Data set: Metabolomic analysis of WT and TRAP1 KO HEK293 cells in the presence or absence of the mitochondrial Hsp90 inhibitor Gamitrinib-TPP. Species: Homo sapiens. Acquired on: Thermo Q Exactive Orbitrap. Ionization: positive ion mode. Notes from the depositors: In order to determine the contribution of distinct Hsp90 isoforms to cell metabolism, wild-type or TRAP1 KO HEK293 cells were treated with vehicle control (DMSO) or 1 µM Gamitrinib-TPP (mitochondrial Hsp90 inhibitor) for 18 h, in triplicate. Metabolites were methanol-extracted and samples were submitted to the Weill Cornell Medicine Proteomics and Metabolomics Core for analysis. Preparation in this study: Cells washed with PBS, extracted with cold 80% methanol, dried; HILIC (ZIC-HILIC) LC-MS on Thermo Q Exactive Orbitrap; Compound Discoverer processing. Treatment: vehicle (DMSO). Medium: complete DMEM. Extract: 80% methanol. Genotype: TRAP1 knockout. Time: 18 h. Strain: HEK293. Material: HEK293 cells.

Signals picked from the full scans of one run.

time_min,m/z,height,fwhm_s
7.22,100.050,2.6e4,43
7.22,476.201,2.5e4,9
7.22,454.004,2.3e4,9
7.22,432.238,1.9e4,10
7.24,364.151,8.1e4,11
7.24,146.980,7.3e4,69
7.24,261.043,5.2e4,15
7.24,190.107,4.6e4,25
7.24,460.224,2.5e4,7
7.24,162.113,2.1e4,24
7.24,236.021,1.9e4,11
7.24,136.021,1.9e4,9
7.24,108.056,1.8e4,28
7.26,205.120,7.6e4,7
7.26,215.139,6.0e4,35
7.26,79.990,5.3e4,43
7.26,416.260,2.6e4,6
7.26,75.031,2.5e4,10
7.26,369.134,2.4e4,6
7.26,487.130,2.0e4,5
7.26,252.101,1.9e4,12
7.26,226.180,1.7e4,9
7.28,329.142,1.5e5,12
7.28,255.119,1.2e5,14
7.28,118.081,1.0e5,6
7.28,342.170,9.1e4,11
7.28,250.051,3.6e4,29
7.28,345.187,3.4e4,12
7.28,198.209,3.3e4,11
7.28,298.061,2.9e4,11
7.28,389.150,2.9e4,10
7.28,207.081,2.3e4,18
7.30,258.074,1.5e5,7
7.30,307.044,1.2e5,11
7.30,271.096,1.1e5,14
7.30,217.092,9.0e4,12
7.30,85.028,5.6e4,9
7.30,332.096,3.9e4,9
7.30,113.046,3.6e4,10
7.30,167.031,3.0e4,11
7.30,392.287,2.6e4,9
7.30,383.146,2.1e4,7
7.30,140.082,2.1e4,17
7.30,125.096,2.0e4,15
7.32,202.107,1.9e5,14
7.32,184.097,9.3e4,14
7.32,346.073,5.5e4,7
7.32,405.128,4.8e4,12
7.32,373.182,3.7e4,10
7.32,321.202,3.4e4,11
7.32,132.086,3.4e4,6
7.32,132.121,2.9e4,7
7.32,162.076,2.7e4,14
7.32,193.095,2.4e4,5
7.32,137.079,1.9e4,20
7.32,294.082,1.8e4,11
7.34,118.081,1.6e5,6
7.34,368.055,9.9e4,15
7.34,417.158,6.4e4,9
7.34,132.092,6.1e4,7
7.34,152.070,4.5e4,13
7.34,322.040,4.3e4,12
7.34,411.142,4.2e4,12
7.34,204.139,4.1e4,14
7.34,395.163,3.9e4,10
7.34,118.079,3.8e4,11
7.34,118.096,3.4e4,10
7.34,177.134,3.3e4,14
7.34,327.077,2.8e4,11
7.34,140.057,2.1e4,12
7.34,102.066,2.0e4,12
7.36,269.088,9.5e4,14
7.36,305.124,8.4e4,20
7.36,205.121,7.1e4,9
7.36,346.084,5.0e4,16
7.36,389.160,3.8e4,9
7.36,324.090,3.5e4,13
7.36,505.174,3.4e4,10
7.36,367.059,2.9e4,11
7.36,288.191,2.6e4,14
7.36,390.037,2.2e4,13
7.36,80.037,2.0e4,70
7.36,200.996,1.8e4,18
7.38,280.055,9.7e4,11
7.38,483.192,5.9e4,10
7.38,209.092,5.7e4,16
7.38,303.191,5.7e4,9
7.38,349.059,5.0e4,15
7.38,340.068,4.2e4,10
7.38,209.103,2.9e4,11
7.38,181.094,2.8e4,7
7.38,472.029,2.1e4,12
7.38,370.045,2.0e4,10
7.38,422.070,1.9e4,9
7.38,384.029,1.8e4,10
7.38,550.007,1.7e4,11
7.38,290.078,1.7e4,10
7.41,304.074,6.1e4,15
7.41,299.091,6.1e4,12
7.41,120.966,6.0e4,177
7.41,257.147,3.8e4,8
7.41,369.058,1.8e4,7
7.41,221.115,1.8e4,14
7.43,118.082,1.6e5,15
7.43,192.102,5.4e4,14
7.43,304.008,2.2e4,9
7.43,222.071,1.9e4,10
7.43,286.064,1.4e4,9
7.45,118.090,1.7e5,16
7.45,118.092,9.3e4,16
7.45,184.920,3.0e4,13
7.45,220.971,2.3e4,8
7.45,98.071,1.7e4,24
7.47,221.092,1.9e4,13
7.47,173.078,1.7e4,10
7.49,304.899,2.7e4,72
7.49,310.128,2.2e4,8
7.49,302.973,1.6e4,14
7.51,220.069,2.0e4,13
7.51,115.050,1.5e4,54
7.53,155.054,1.4e5,16
7.53,318.077,4.7e4,40
7.53,132.078,2.8e4,15
7.53,292.044,2.6e4,27
7.53,132.056,2.0e4,26
7.53,316.080,1.9e4,58
7.53,416.057,1.9e4,8
7.53,365.920,1.6e4,28
7.53,105.996,1.4e4,10
7.53,164.070,1.4e4,6
7.55,127.073,1.8e5,10
7.55,176.029,8.6e4,14
7.55,167.082,3.0e4,67
7.55,111.066,2.8e4,58
7.55,136.021,2.3e4,9
7.55,147.998,2.2e4,41
7.55,301.036,2.2e4,15
7.55,239.149,1.7e4,71
7.55,230.113,1.5e4,9
7.55,293.128,1.5e4,6
7.55,146.117,1.4e4,9
7.57,132.110,1.1e5,14
7.57,271.096,1.0e5,17
7.57,301.150,7.4e4,13
7.57,180.077,4.9e4,10
7.57,139.018,4.4e4,93
7.57,164.057,2.6e4,14
7.57,174.132,2.5e4,10
7.57,236.021,2.0e4,17
7.57,537.165,1.8e4,20
7.57,168.138,1.6e4,21
7.57,262.943,1.4e4,20
7.60,277.101,1.1e5,20
7.60,342.170,9.2e4,13
7.60,282.030,4.6e4,19
7.60,211.996,4.2e4,14
7.60,361.164,4.0e4,10
7.60,460.224,3.3e4,10
7.60,475.986,3.0e4,18
7.60,348.174,2.8e4,15
7.60,432.238,2.6e4,13
7.60,326.192,2.1e4,10
7.60,364.033,2.0e4,14
7.60,274.017,1.7e4,14
7.60,502.410,1.6e4,5
7.60,226.180,1.6e4,21
7.60,345.116,1.6e4,8
7.60,235.080,1.6e4,49
7.60,153.102,1.5e4,11
7.60,125.084,1.5e4,27
7.60,79.042,1.4e4,29
7.62,364.151,9.3e4,13
7.62,261.043,6.8e4,15
7.62,188.128,4.7e4,31
7.62,187.057,3.8e4,15
7.62,274.043,2.7e4,17
7.62,239.139,2.6e4,18
7.62,186.039,2.5e4,13
7.62,252.101,2.4e4,11
7.62,367.169,2.2e4,14
7.62,383.146,2.2e4,10
7.62,316.027,2.1e4,11
7.62,87.093,2.0e4,8
7.62,262.059,1.9e4,13
7.62,164.128,1.9e4,10
7.62,265.177,1.8e4,53
7.62,487.131,1.7e4,13
7.62,435.106,1.5e4,8
7.62,380.868,1.5e4,34
7.62,185.059,1.5e4,23
7.62,140.071,1.5e4,10
7.62,387.153,1.4e4,10
7.64,133.099,2.3e5,14
7.64,258.069,1.8e5,19
7.64,329.142,1.6e5,15
7.64,293.078,1.4e5,19
7.64,216.058,1.4e5,20
7.64,389.150,4.1e4,14
7.64,298.061,3.9e4,18
7.64,236.074,3.7e4,18
7.64,476.201,3.6e4,11
7.64,345.186,3.5e4,14
7.64,454.004,3.0e4,15
7.64,438.242,2.9e4,13
7.64,416.260,2.7e4,10
7.64,322.022,2.3e4,15
7.64,82.065,2.2e4,14
7.64,137.065,2.2e4,99
7.64,216.160,1.9e4,52
7.64,182.026,1.9e4,76
7.64,115.075,1.9e4,43
7.64,257.116,1.8e4,11
7.64,369.135,1.8e4,11
7.64,122.060,1.4e4,8
7.66,103.087,1.3e5,92
7.66,192.040,9.1e4,18
7.66,234.024,6.1e4,17
7.66,405.128,5.3e4,15
7.66,244.932,5.0e4,87
7.66,118.123,2.1e4,45
7.66,387.101,1.7e4,10
7.66,279.098,1.6e4,10
7.66,129.054,1.5e4,86
7.66,202.943,1.5e4,22
7.66,121.974,1.4e4,60
7.68,146.081,1.0e5,14
7.68,168.063,9.1e4,14
7.68,232.032,2.9e4,20
7.68,187.144,2.6e4,69
7.68,219.134,2.2e4,14
7.68,205.056,1.7e4,13
7.68,133.086,1.6e4,89
7.68,202.144,1.6e4,37
7.68,374.047,1.6e4,15
7.68,125.096,1.5e4,27
7.68,139.027,1.5e4,28
7.70,334.055,6.7e4,38
7.70,400.080,1.9e4,15
7.70,256.175,1.7e4,60
7.70,150.128,1.6e4,26
7.72,196.058,5.6e4,13
7.72,174.124,5.4e4,15
7.72,277.023,1.5e4,9
7.72,227.139,1.5e4,39
7.74,156.065,4.3e4,14
7.74,164.107,1.8e4,63
7.74,227.029,1.5e4,5
7.77,174.076,4.2e4,14
7.77,78.956,3.9e4,75
7.77,82.042,1.5e4,12
7.79,138.055,1.3e5,25
7.79,276.144,5.2e4,27
7.79,214.064,4.1e4,14
7.79,250.949,1.8e4,21
7.81,168.946,1.0e5,26
7.81,140.969,2.9e4,16
7.83,350.121,1.1e5,15
7.83,247.004,9.6e4,16
7.83,160.108,9.6e4,15
7.83,372.103,4.9e4,12
7.83,100.039,4.2e4,71
7.83,210.957,3.7e4,67
7.83,234.918,3.5e4,17
7.83,202.969,1.7e4,21
7.83,167.101,1.5e4,13
7.85,179.994,3.5e4,51
7.85,134.117,2.5e4,35
7.85,146.925,2.1e4,46
7.85,278.955,1.6e4,16
7.85,296.918,1.6e4,16
7.85,250.891,1.6e4,14
7.85,344.892,1.5e4,18
7.88,286.942,2.0e4,17
7.90,366.073,1.6e4,10
7.90,168.102,1.4e4,17
7.92,173.078,2.3e4,29
7.92,175.108,2.0e4,16
7.92,355.025,1.9e4,13
7.92,287.087,1.8e4,12
7.94,186.112,1.0e5,18
7.94,331.064,5.7e4,16
7.94,325.047,2.2e4,16
7.94,206.095,2.1e4,16
7.94,309.069,2.1e4,16
7.94,307.019,2.0e4,11
7.94,407.049,1.6e4,11
7.96,265.035,4.7e4,16
7.96,222.112,4.5e4,18
7.96,132.081,4.5e4,17
7.96,244.093,3.0e4,17
7.96,170.060,3.0e4,17
7.96,334.038,2.8e4,17
7.96,414.077,2.1e4,10
7.96,392.095,1.8e4,9
7.99,170.117,1.2e5,16
7.99,146.060,9.5e4,16
7.99,150.063,8.6e4,16
7.99,234.015,8.1e4,17
7.99,289.053,6.0e4,17
7.99,206.040,6.0e4,14
7.99,338.118,5.5e4,17
7.99,420.094,4.5e4,10
7.99,144.081,4.4e4,17
7.99,303.065,3.3e4,17
7.99,336.033,2.3e4,18
7.99,244.079,1.5e4,40
7.99,253.978,1.4e4,14
7.99,213.123,1.4e4,42
8.01,316.136,1.6e5,16
8.01,221.092,4.7e4,14
8.01,209.996,4.5e4,17
8.01,352.011,3.6e4,19
8.01,205.107,2.7e4,14
8.01,249.988,2.4e4,17
8.01,150.069,2.0e4,12
8.01,243.053,1.7e4,8
8.01,227.079,1.6e4,9
8.03,276.025,9.6e4,17
8.03,279.000,3.5e4,17
8.03,359.038,2.7e4,12
8.03,218.092,2.5e4,16
8.03,203.081,1.7e4,12
8.03,134.031,1.5e4,6
8.03,314.009,1.5e4,12
8.05,311.035,7.4e4,16
8.05,254.030,7.1e4,16
8.05,148.043,4.8e4,14
8.05,365.055,4.4e4,12
8.05,251.981,4.0e4,17
8.05,270.058,3.6e4,16
8.05,270.008,2.9e4,13
8.05,248.026,2.0e4,14
8.05,337.056,1.8e4,9
8.05,175.086,1.8e4,14
8.05,327.008,1.6e4,47
8.05,366.044,1.5e4,10
8.07,232.049,5.0e4,16
8.07,203.103,3.9e4,12
8.07,438.938,1.8e4,16
8.07,153.102,1.7e4,55
8.07,168.066,1.7e4,39
8.07,343.060,1.7e4,9
8.07,291.999,1.4e4,14
8.07,171.101,1.4e4,6
8.09,299.986,3.0e4,18
8.09,86.024,2.9e4,55
8.09,316.018,1.6e4,12
8.11,204.134,1.5e5,18
8.11,218.936,2.3e4,17
8.14,198.087,1.4e4,12
8.14,238.976,1.4e4,12
8.16,150.977,5.1e4,17
8.16,323.003,2.2e4,16
8.18,252.015,7.4e4,18
8.18,217.006,6.2e4,18
8.18,307.025,3.2e4,13
8.18,316.954,2.7e4,12
8.18,156.985,2.2e4,19
8.18,136.006,2.1e4,18
8.18,250.981,1.9e4,18
8.18,193.143,1.7e4,59
8.18,256.987,1.6e4,12
8.18,419.942,1.4e4,10
8.18,324.907,1.4e4,22
8.20,236.038,9.9e4,19
8.20,292.992,7.0e4,19
8.20,334.964,3.6e4,17
8.20,174.995,2.8e4,14
8.20,338.884,2.6e4,50
8.20,195.011,1.8e4,14
8.20,374.995,1.6e4,18
8.22,166.072,1.4e5,18
8.22,176.029,2.6e4,18
8.22,240.967,2.4e4,16
8.22,229.155,1.4e4,53
8.22,280.960,1.4e4,12
8.24,188.054,8.9e4,30
8.24,178.134,2.2e4,25
8.27,277.014,5.6e4,23
8.27,359.017,2.2e4,22
8.27,344.892,1.5e4,20
8.27,235.004,1.5e4,9
8.29,321.913,3.4e4,66
8.29,323.909,2.0e4,64
8.29,192.024,2.0e4,13
8.29,404.913,1.7e4,24
8.31,444.894,2.4e4,48
8.31,278.903,2.1e4,67
8.31,319.054,1.7e4,18
8.33,184.920,3.8e4,26
8.33,220.971,2.9e4,16
8.33,160.901,2.6e4,50
8.33,286.943,2.4e4,18
8.33,226.048,2.3e4,79
8.33,228.098,2.0e4,17
8.33,296.918,1.9e4,16
8.33,253.924,1.7e4,11
8.33,406.891,1.7e4,11
8.33,163.933,1.6e4,21
8.33,238.937,1.4e4,13
